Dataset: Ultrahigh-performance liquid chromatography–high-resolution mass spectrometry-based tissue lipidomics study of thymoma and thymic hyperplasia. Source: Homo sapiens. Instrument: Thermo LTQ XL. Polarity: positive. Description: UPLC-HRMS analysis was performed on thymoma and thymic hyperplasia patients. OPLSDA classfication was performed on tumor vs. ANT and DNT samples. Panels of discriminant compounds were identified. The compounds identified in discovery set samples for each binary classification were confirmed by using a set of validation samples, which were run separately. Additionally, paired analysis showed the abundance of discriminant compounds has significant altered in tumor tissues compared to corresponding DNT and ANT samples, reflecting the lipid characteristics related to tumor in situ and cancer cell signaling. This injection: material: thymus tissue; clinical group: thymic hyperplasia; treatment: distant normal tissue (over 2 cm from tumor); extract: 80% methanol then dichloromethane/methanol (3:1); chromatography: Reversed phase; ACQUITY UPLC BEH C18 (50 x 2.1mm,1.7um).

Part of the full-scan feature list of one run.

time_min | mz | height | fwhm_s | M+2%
0.14 | 102.127 | 2.8e5 | 10 | -
0.24 | 177.033 | 1.1e5 | 11 | -
0.36 | 113.107 | 1.0e5 | 13 | -
0.38 | 102.127 | 3.1e5 | 5 | -
0.42 | 177.033 | 1.2e5 | 7 | -
0.48 | 204.123 | 3.7e5 | 4 | -
0.49 | 116.070 | 2.1e5 | 3 | -
0.49 | 132.101 | 1.7e5 | 14 | -
0.51 | 258.110 | 1.0e6 | 9 | -
0.51 | 132.076 | 5.0e5 | 4 | -
0.51 | 104.108 | 3.4e5 | 4 | 9
0.51 | 137.045 | 3.4e5 | 3 | -
0.51 | 104.108 | 3.0e5 | 6 | 10
0.51 | 150.112 | 1.5e5 | 5 | -
0.51 | 104.110 | 1.4e5 | 5 | 22
0.51 | 176.128 | 1.1e5 | 5 | -
0.52 | 162.112 | 3.2e6 | 4 | -
0.52 | 204.123 | 3.1e6 | 4 | -
0.52 | 105.110 | 1.5e6 | 5 | -
0.52 | 216.063 | 8.6e5 | 8 | -
0.52 | 118.086 | 8.5e5 | 5 | -
0.52 | 130.159 | 6.6e5 | 3 | -
0.52 | 100.075 | 4.1e5 | 4 | -
0.52 | 238.045 | 2.7e5 | 5 | -
0.52 | 218.138 | 2.2e5 | 5 | -
0.52 | 114.066 | 2.2e5 | 7 | -
0.52 | 130.086 | 1.1e5 | 5 | -
0.52 | 232.154 | 8.8e4 | 4 | -
0.54 | 104.106 | 2.9e7 | 4 | -
0.54 | 102.127 | 1.4e6 | 5 | 2
0.54 | 158.964 | 1.4e6 | 5 | -
0.54 | 118.086 | 8.6e5 | 5 | -
0.54 | 126.021 | 3.6e5 | 6 | -
0.54 | 199.990 | 2.4e5 | 4 | -
0.54 | 146.117 | 1.3e5 | 4 | -
0.54 | 143.048 | 1.2e5 | 4 | -
0.54 | 305.156 | 1.1e5 | 5 | -
0.54 | 280.092 | 8.7e4 | 6 | -
0.55 | 132.101 | 1.2e6 | 6 | -
0.55 | 218.211 | 6.5e5 | 5 | -
0.55 | 137.045 | 6.3e5 | 5 | -
0.55 | 116.070 | 5.9e5 | 6 | -
0.55 | 275.212 | 5.6e5 | 5 | -
0.55 | 166.086 | 3.9e5 | 6 | -
0.55 | 136.061 | 1.9e5 | 5 | -
0.55 | 262.237 | 1.9e5 | 4 | -
0.55 | 147.076 | 1.9e5 | 7 | -
0.55 | 175.001 | 1.2e5 | 4 | -
0.55 | 588.252 | 1.1e5 | 7 | -
0.57 | 118.086 | 9.5e5 | 7 | -
0.57 | 598.260 | 3.0e5 | 7 | -
0.57 | 190.912 | 2.3e5 | 4 | -
0.57 | 570.337 | 8.6e4 | 6 | -
0.57 | 610.332 | 8.5e4 | 6 | -
0.58 | 566.272 | 1.4e6 | 6 | -
0.58 | 608.317 | 2.6e5 | 6 | -
0.58 | 584.281 | 2.0e5 | 7 | 6
0.58 | 290.269 | 1.7e5 | 4 | -
0.58 | 188.175 | 1.7e5 | 7 | -
0.58 | 568.286 | 1.5e5 | 5 | -
0.58 | 550.276 | 1.3e5 | 5 | -
0.58 | 548.260 | 1.2e5 | 5 | -
0.58 | 582.265 | 1.0e5 | 7 | -
0.60 | 100.075 | 4.3e6 | 4 | -
0.60 | 425.136 | 1.3e6 | 4 | 2
0.60 | 246.243 | 5.5e5 | 5 | -
0.60 | 148.060 | 1.8e5 | 6 | -
0.60 | 574.309 | 9.1e4 | 5 | -
0.61 | 404.207 | 1.2e6 | 5 | 1
0.61 | 518.310 | 6.5e5 | 8 | -
0.61 | 437.192 | 2.7e5 | 5 | -
0.61 | 839.336 | 1.8e5 | 4 | -
0.61 | 387.179 | 1.1e5 | 4 | -
0.61 | 126.102 | 1.0e5 | 14 | -
0.61 | 594.301 | 9.5e4 | 7 | -
0.63 | 453.167 | 5.2e6 | 5 | 3
0.63 | 552.329 | 2.8e6 | 6 | -
0.63 | 536.332 | 1.3e5 | 8 | -
0.64 | 432.238 | 1.0e7 | 7 | 2
0.64 | 100.075 | 2.8e6 | 5 | -
0.64 | 415.211 | 1.4e6 | 6 | 1
0.64 | 362.326 | 1.3e6 | 6 | -
0.64 | 510.282 | 1.1e6 | 5 | -
0.64 | 867.372 | 1.1e6 | 4 | 6
0.64 | 492.270 | 3.1e5 | 6 | -
0.64 | 534.317 | 2.1e5 | 6 | -
0.64 | 274.265 | 1.4e5 | 7 | -
0.64 | 476.275 | 9.5e4 | 6 | -
0.66 | 318.300 | 7.8e6 | 7 | 1
0.66 | 688.478 | 2.1e6 | 4 | 5
0.66 | 386.253 | 1.4e5 | 9 | -
0.66 | 846.438 | 9.2e4 | 5 | 11
0.67 | 274.274 | 4.0e7 | 6 | 1
0.67 | 460.269 | 4.3e6 | 8 | 2
0.67 | 644.449 | 1.7e5 | 4 | 9
0.69 | 230.248 | 8.9e5 | 5 | -
0.69 | 554.343 | 3.9e5 | 5 | 3
0.69 | 512.296 | 1.3e5 | 5 | -
0.70 | 534.281 | 1.0e6 | 7 | -
0.70 | 576.327 | 1.7e5 | 7 | -
0.70 | 304.299 | 1.6e5 | 4 | -
0.70 | 286.310 | 1.3e5 | 5 | -
0.71 | 100.075 | 1.5e6 | 7 | -
0.73 | 272.259 | 5.9e5 | 5 | -
0.74 | 104.106 | 1.9e6 | 5 | -
0.74 | 346.331 | 8.1e5 | 5 | -
0.74 | 112.086 | 1.1e5 | 9 | -
0.74 | 562.312 | 1.1e5 | 6 | -
0.74 | 390.356 | 8.9e4 | 5 | -
0.76 | 302.305 | 2.1e6 | 5 | 1
0.76 | 104.106 | 1.9e6 | 6 | -
0.77 | 500.276 | 3.7e5 | 5 | -
0.77 | 638.329 | 3.6e5 | 5 | 4
0.77 | 359.326 | 2.2e5 | 5 | -
0.77 | 280.263 | 1.3e5 | 5 | -
0.77 | 341.316 | 1.3e5 | 5 | -
0.77 | 343.331 | 1.0e5 | 5 | -
0.77 | 298.274 | 9.9e4 | 6 | -
0.79 | 296.258 | 4.8e5 | 5 | -
0.79 | 476.276 | 2.1e5 | 5 | -
0.79 | 279.159 | 2.0e5 | 5 | -
0.79 | 295.227 | 1.9e5 | 4 | -
0.79 | 518.323 | 1.7e5 | 5 | -
0.79 | 522.281 | 1.6e5 | 5 | -
0.79 | 532.383 | 1.4e5 | 5 | -
0.81 | 100.075 | 1.3e6 | 8 | -
0.81 | 368.425 | 8.6e5 | 5 | -
0.81 | 400.305 | 6.3e5 | 5 | -
0.81 | 444.331 | 6.0e5 | 5 | -
0.81 | 568.338 | 4.7e5 | 5 | -
0.81 | 389.111 | 4.5e5 | 5 | -
0.81 | 488.357 | 3.5e5 | 5 | -
0.81 | 406.137 | 2.2e5 | 4 | 9
0.82 | 526.292 | 5.2e6 | 5 | -
0.82 | 468.308 | 4.0e5 | 5 | -
0.82 | 356.279 | 3.1e5 | 4 | -
0.82 | 465.260 | 1.4e5 | 5 | -
0.84 | 544.339 | 1.1e7 | 5 | -
0.84 | 494.324 | 1.6e6 | 6 | -
0.84 | 1045.622 | 2.8e5 | 4 | -
0.84 | 1027.575 | 2.4e5 | 4 | -
0.84 | 524.273 | 1.2e5 | 4 | 30
0.85 | 570.353 | 3.1e5 | 6 | -
0.85 | 452.276 | 1.4e5 | 6 | -
0.85 | 558.293 | 1.0e5 | 5 | -
0.86 | 502.292 | 2.2e7 | 6 | 4
0.86 | 520.339 | 2.2e7 | 6 | 4
0.86 | 1003.579 | 1.6e6 | 4 | 10
0.86 | 1021.624 | 7.3e5 | 4 | -
0.86 | 300.289 | 2.4e5 | 4 | -
0.86 | 1029.590 | 1.8e5 | 4 | 19
0.86 | 374.362 | 1.2e5 | 5 | -
0.86 | 478.303 | 1.1e5 | 3 | -
0.86 | 1039.668 | 1.1e5 | 5 | -
0.86 | 284.331 | 9.2e4 | 4 | -
0.88 | 979.578 | 1.1e6 | 4 | 10
0.88 | 330.336 | 7.8e5 | 4 | -
0.88 | 100.075 | 7.5e5 | 4 | -
0.88 | 482.323 | 1.7e5 | 5 | -
0.89 | 478.292 | 1.1e7 | 6 | 3
0.89 | 528.307 | 3.2e6 | 6 | 3
0.89 | 546.353 | 2.6e6 | 5 | 3
0.89 | 955.576 | 1.7e5 | 4 | -
0.91 | 524.297 | 1.7e6 | 6 | -
0.91 | 480.156 | 3.0e5 | 4 | 14
0.91 | 356.351 | 2.9e5 | 4 | -
0.91 | 997.623 | 2.3e5 | 6 | -
0.91 | 463.129 | 1.1e5 | 4 | -
0.92 | 504.306 | 1.6e6 | 6 | 2
0.92 | 973.622 | 1.5e5 | 4 | -
0.92 | 1023.634 | 1.2e5 | 8 | -
0.94 | 572.369 | 3.7e5 | 5 | -
0.94 | 999.637 | 9.8e4 | 6 | -
0.95 | 518.321 | 8.9e4 | 7 | -
0.97 | 496.339 | 4.2e7 | 7 | 5
0.97 | 530.322 | 4.2e6 | 6 | 3
0.97 | 991.672 | 1.5e6 | 4 | 7
0.97 | 1025.653 | 2.3e5 | 5 | 16
0.97 | 1051.669 | 1.0e5 | 5 | 17
0.98 | 522.354 | 2.3e7 | 7 | 4
0.98 | 1017.687 | 1.4e6 | 4 | 9
0.98 | 1043.700 | 2.2e5 | 4 | 16
0.98 | 534.293 | 1.1e5 | 7 | -
1.00 | 454.292 | 2.3e6 | 6 | 2
1.00 | 975.639 | 6.2e5 | 4 | 9
1.00 | 1001.654 | 2.5e5 | 6 | 17
1.00 | 1009.621 | 9.6e4 | 5 | -
1.00 | 949.621 | 8.9e4 | 5 | 11
1.01 | 522.332 | 9.3e4 | 6 | -
1.03 | 480.308 | 1.1e7 | 6 | 3
1.03 | 548.369 | 9.7e5 | 5 | 2
1.03 | 959.607 | 2.6e5 | 4 | 10
1.03 | 660.421 | 9.0e4 | 4 | -
1.04 | 100.075 | 5.2e5 | 9 | -
1.04 | 326.377 | 2.6e5 | 4 | -
1.06 | 358.367 | 8.9e5 | 5 | -
1.06 | 506.322 | 3.6e5 | 5 | -
1.07 | 510.354 | 6.7e5 | 7 | 2
1.07 | 280.263 | 5.2e5 | 6 | -
1.07 | 650.437 | 2.1e5 | 6 | 4
1.07 | 559.518 | 1.3e5 | 5 | 6
1.09 | 482.359 | 1.9e6 | 6 | 2
1.09 | 554.174 | 4.1e5 | 5 | 13
1.09 | 618.360 | 2.9e5 | 5 | -
1.09 | 601.333 | 2.8e5 | 5 | 4
1.09 | 583.322 | 1.3e5 | 5 | 4
1.09 | 121.122 | 1.1e5 | 65 | -
1.09 | 676.452 | 8.6e4 | 8 | -
1.12 | 508.375 | 1.9e6 | 6 | 2
1.12 | 526.312 | 1.4e6 | 7 | 2
1.12 | 428.372 | 1.8e5 | 6 | -
1.12 | 824.562 | 1.5e5 | 6 | 8
1.12 | 808.567 | 1.1e5 | 6 | 12
1.13 | 878.537 | 2.8e5 | 11 | 12
1.13 | 864.557 | 1.0e5 | 7 | -
1.13 | 440.312 | 9.5e4 | 6 | -
1.15 | 846.548 | 3.0e5 | 7 | -
1.15 | 848.563 | 2.6e5 | 7 | 27
1.16 | 822.547 | 2.4e5 | 6 | -
1.16 | 102.127 | 1.4e5 | 21 | -
1.16 | 460.268 | 9.3e4 | 6 | -
1.18 | 622.406 | 1.2e5 | 5 | -
1.18 | 432.237 | 9.2e4 | 14 | -
1.21 | 274.274 | 5.9e5 | 24 | -
1.23 | 524.370 | 1.4e7 | 6 | 5
1.23 | 537.533 | 1.9e5 | 5 | -
1.23 | 256.263 | 1.8e5 | 6 | -
1.23 | 546.351 | 8.4e4 | 6 | -
1.24 | 550.385 | 8.0e5 | 6 | 2
1.24 | 100.075 | 3.6e5 | 15 | -
1.24 | 1047.733 | 2.3e5 | 5 | 16
1.27 | 282.279 | 1.8e6 | 10 | 1
1.27 | 563.549 | 1.6e6 | 8 | 4
1.27 | 299.305 | 2.9e5 | 9 | -
1.27 | 1005.684 | 8.9e4 | 6 | 17
1.30 | 482.323 | 4.6e6 | 7 | 2
1.30 | 304.260 | 2.0e5 | 7 | -
1.32 | 508.338 | 4.5e5 | 7 | -
1.32 | 963.638 | 1.1e5 | 5 | 14
1.33 | 344.261 | 9.4e4 | 6 | -
1.41 | 846.548 | 3.8e5 | 14 | 4
1.45 | 628.193 | 2.8e5 | 6 | 23
1.45 | 102.127 | 1.6e5 | 6 | -
1.45 | 678.468 | 1.0e5 | 8 | 6
1.45 | 872.562 | 8.7e4 | 19 | 4
1.46 | 100.075 | 2.5e5 | 29 | -
1.48 | 510.390 | 4.9e5 | 7 | 2
1.48 | 906.569 | 1.9e5 | 21 | 10
1.55 | 102.127 | 1.7e5 | 8 | -
1.60 | 874.579 | 2.1e5 | 60 | -
1.65 | 102.127 | 1.8e5 | 17 | -
1.73 | 790.559 | 4.2e5 | 9 | 5
1.75 | 806.552 | 8.9e4 | 15 | 6
1.77 | 816.574 | 1.7e5 | 9 | 3
1.78 | 567.581 | 2.3e5 | 6 | 4
1.80 | 284.294 | 3.0e5 | 7 | -
1.80 | 593.597 | 2.8e5 | 5 | 4
1.82 | 310.310 | 3.2e5 | 7 | 1
1.82 | 619.612 | 1.5e5 | 5 | 5
1.82 | 814.558 | 1.0e5 | 19 | 4
1.84 | 832.568 | 8.3e4 | 15 | -
1.89 | 456.440 | 2.2e5 | 7 | 2
1.89 | 391.283 | 1.0e5 | 19 | -
1.92 | 102.127 | 1.7e5 | 13 | -
2.06 | 770.666 | 9.5e4 | 10 | 8
2.12 | 100.075 | 9.6e4 | 13 | -
2.15 | 177.033 | 1.1e5 | 54 | -
2.30 | 113.107 | 8.5e4 | 16 | -
2.32 | 538.143 | 1.1e5 | 9 | 14
2.33 | 875.582 | 8.4e4 | 30 | -
2.37 | 102.127 | 2.0e5 | 5 | -
2.37 | 177.033 | 1.1e5 | 12 | -
2.42 | 102.127 | 2.2e5 | 16 | -
2.42 | 702.212 | 9.6e4 | 8 | 22
2.48 | 177.033 | 1.2e5 | 17 | -
2.50 | 113.107 | 9.2e4 | 9 | -
2.52 | 102.127 | 2.2e5 | 17 | -
2.55 | 102.127 | 2.2e5 | 6 | -
2.64 | 113.107 | 8.3e4 | 10 | -
2.79 | 102.127 | 1.9e5 | 12 | -
2.84 | 816.574 | 8.0e5 | 22 | -
2.88 | 790.559 | 2.1e6 | 21 | 11
2.88 | 772.548 | 4.5e5 | 9 | 25
2.94 | 814.558 | 2.5e5 | 9 | -
2.94 | 338.341 | 1.4e5 | 8 | -
2.94 | 818.585 | 1.3e5 | 17 | 6
2.94 | 675.674 | 9.4e4 | 6 | 6
2.96 | 484.471 | 1.6e5 | 18 | 2
2.96 | 798.562 | 1.1e5 | 13 | -
3.12 | 102.127 | 2.2e5 | 4 | -
3.18 | 102.127 | 2.2e5 | 16 | -
3.21 | 102.127 | 2.2e5 | 9 | -
3.21 | 177.033 | 1.2e5 | 8 | -
3.21 | 113.107 | 9.0e4 | 14 | -
3.21 | 118.086 | 8.4e4 | 9 | -
3.25 | 102.127 | 2.3e5 | 9 | -
3.34 | 772.547 | 1.9e5 | 11 | 4
3.36 | 113.107 | 9.1e4 | 9 | -
3.41 | 415.356 | 9.0e4 | 9 | -
3.43 | 814.558 | 1.2e5 | 13 | -
3.49 | 102.127 | 2.3e5 | 6 | -
3.51 | 177.033 | 1.1e5 | 17 | -
3.56 | 113.107 | 9.0e4 | 12 | -
3.58 | 462.393 | 3.3e5 | 10 | 2
3.58 | 417.335 | 1.1e5 | 10 | -
3.64 | 102.127 | 2.4e5 | 8 | -
3.67 | 612.162 | 1.2e5 | 12 | 19
3.69 | 102.127 | 2.4e5 | 3 | -
3.75 | 177.033 | 1.1e5 | 8 | -
3.75 | 113.107 | 9.5e4 | 11 | -
3.78 | 102.127 | 2.4e5 | 8 | -
3.84 | 118.086 | 8.4e4 | 29 | -
3.88 | 113.107 | 9.2e4 | 9 | -
3.89 | 102.127 | 2.5e5 | 8 | -
3.93 | 177.033 | 1.1e5 | 14 | -
3.97 | 814.558 | 1.2e5 | 11 | 3
4.01 | 698.498 | 1.7e5 | 8 | 6
4.08 | 102.127 | 2.5e5 | 12 | -
4.10 | 113.107 | 8.9e4 | 10 | -
4.13 | 448.389 | 1.0e5 | 8 | 2
4.17 | 177.033 | 1.1e5 | 11 | -
4.17 | 556.528 | 1.0e5 | 8 | 3
4.17 | 492.439 | 8.4e4 | 10 | 3
4.19 | 429.372 | 7.2e5 | 9 | 2
4.26 | 431.351 | 1.3e6 | 8 | 2
4.28 | 476.409 | 1.8e6 | 8 | 4
4.28 | 102.127 | 2.2e5 | 8 | -
4.28 | 504.439 | 8.7e4 | 7 | 3
4.37 | 814.559 | 3.9e5 | 8 | 5
4.40 | 818.591 | 1.5e6 | 18 | 10
4.40 | 102.127 | 2.5e5 | 7 | -
4.40 | 113.107 | 8.6e4 | 10 | -
4.40 | 121.122 | 8.5e4 | 18 | -
4.42 | 800.579 | 2.6e5 | 9 | 4
4.43 | 512.502 | 2.3e6 | 9 | 6
4.49 | 842.590 | 3.5e5 | 9 | -
4.50 | 102.127 | 2.4e5 | 5 | -
4.56 | 538.518 | 1.7e5 | 9 | 3
4.57 | 462.145 | 2.4e5 | 12 | 14
4.61 | 102.127 | 2.7e5 | 9 | -
4.65 | 429.404 | 9.4e4 | 71 | 2
4.67 | 102.127 | 2.6e5 | 3 | -
4.67 | 436.341 | 9.7e4 | 64 | -
4.68 | 118.086 | 8.3e4 | 16 | -
4.72 | 102.127 | 2.6e5 | 4 | -
4.72 | 800.543 | 1.2e5 | 9 | 5
4.74 | 844.604 | 9.2e4 | 13 | 7
4.77 | 800.578 | 1.7e5 | 9 | -
4.79 | 102.127 | 2.7e5 | 4 | -
4.81 | 544.455 | 1.0e5 | 9 | 3
4.83 | 102.127 | 2.7e5 | 9 | -
4.85 | 842.590 | 2.0e5 | 11 | 2
4.88 | 102.127 | 2.6e5 | 4 | -
4.92 | 548.517 | 1.5e5 | 8 | 3
4.94 | 102.127 | 2.7e5 | 12 | -
4.97 | 675.543 | 7.2e5 | 10 | 5
5.05 | 113.107 | 8.7e4 | 5 | -
5.12 | 177.033 | 1.1e5 | 25 | -
5.14 | 701.559 | 1.0e6 | 10 | 7
5.19 | 102.127 | 2.7e5 | 4 | -
5.21 | 830.568 | 1.7e5 | 11 | 7
5.23 | 102.127 | 2.8e5 | 11 | -
5.28 | 842.589 | 1.5e5 | 17 | -
5.30 | 118.086 | 8.6e4 | 9 | -
5.32 | 102.127 | 2.7e5 | 4 | -
5.40 | 1153.719 | 1.4e5 | 5 | 15
5.45 | 730.538 | 7.7e5 | 8 | 6
5.47 | 536.502 | 4.3e5 | 8 | 3
5.47 | 102.127 | 3.4e5 | 15 | -
5.48 | 177.033 | 1.7e5 | 6 | -
5.53 | 237.091 | 2.5e5 | 20 | -
5.53 | 177.033 | 2.0e5 | 7 | -
5.53 | 250.956 | 1.2e5 | 11 | -
5.55 | 311.013 | 2.1e5 | 12 | 2
5.56 | 121.122 | 1.0e5 | 29 | -
5.58 | 806.570 | 4.4e6 | 12 | 14
5.61 | 832.582 | 9.3e4 | 8 | 12
5.61 | 118.086 | 9.2e4 | 42 | -
5.63 | 113.107 | 9.5e4 | 46 | -
5.65 | 756.554 | 1.2e6 | 28 | 8
5.66 | 780.554 | 1.2e6 | 10 | -
5.68 | 102.127 | 3.4e5 | 10 | -
5.71 | 689.559 | 1.7e6 | 9 | 7
5.71 | 842.591 | 8.0e5 | 9 | 7
5.71 | 174.160 | 8.4e4 | 68 | -
5.75 | 876.560 | 7.2e5 | 7 | 8
5.78 | 102.127 | 3.2e5 | 7 | -
5.78 | 721.584 | 1.1e5 | 8 | 7
5.81 | 902.575 | 4.2e5 | 9 | 8
5.85 | 782.569 | 3.3e6 | 11 | 13
5.87 | 121.122 | 1.0e5 | 13 | -
5.93 | 832.584 | 1.9e5 | 10 | 9
5.93 | 764.522 | 1.5e5 | 8 | 6
5.95 | 540.533 | 1.6e6 | 10 | 6
6.07 | 102.127 | 2.8e5 | 15 | -
6.09 | 536.164 | 1.9e6 | 13 | 36
6.09 | 719.569 | 1.5e5 | 9 | 5
6.14 | 102.127 | 2.5e5 | 4 | -
6.16 | 240.268 | 3.4e5 | 10 | 1
6.16 | 283.299 | 1.2e5 | 10 | -
